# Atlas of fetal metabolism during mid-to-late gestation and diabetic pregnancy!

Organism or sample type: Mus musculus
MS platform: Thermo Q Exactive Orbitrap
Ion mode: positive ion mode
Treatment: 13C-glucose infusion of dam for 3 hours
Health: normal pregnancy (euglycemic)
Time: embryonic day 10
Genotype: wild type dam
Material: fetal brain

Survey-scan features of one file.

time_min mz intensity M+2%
6.68 716.024 4.9e4 -
6.68 204.086 4.8e4 -
6.68 718.020 4.8e4 -
6.68 286.114 4.7e4 -
6.68 203.074 4.6e4 -
6.68 401.176 4.5e4 -
6.68 213.016 4.3e4 -
6.68 204.078 3.7e4 -
6.68 230.114 3.6e4 -
6.68 172.096 3.5e4 -
6.68 380.111 3.4e4 -
6.68 722.014 3.1e4 -
6.68 330.129 3.0e4 -
6.68 254.069 2.9e4 -
6.68 286.139 2.8e4 -
6.68 218.102 2.8e4 -
6.68 187.107 2.6e4 -
6.68 376.341 2.3e4 -
6.68 167.070 2.3e4 -
6.68 155.045 1.7e4 -
6.68 212.149 1.5e4 -
6.68 229.154 1.3e4 -
6.68 330.202 1.1e4 -
6.73 212.177 2.0e5 -
6.73 212.127 2.0e5 -
6.73 212.060 1.9e5 -
6.73 76.040 1.9e5 -
6.73 148.097 1.9e5 -
6.73 212.084 1.6e5 -
6.73 199.036 1.6e5 -
6.73 212.087 1.5e5 -
6.73 384.149 1.4e5 -
6.73 289.048 1.2e5 -
6.73 304.086 9.6e4 -
6.73 230.042 7.1e4 -
6.73 413.096 6.9e4 -
6.73 206.133 6.1e4 -
6.73 212.074 5.6e4 -
6.73 212.116 4.7e4 -
6.73 212.108 4.7e4 -
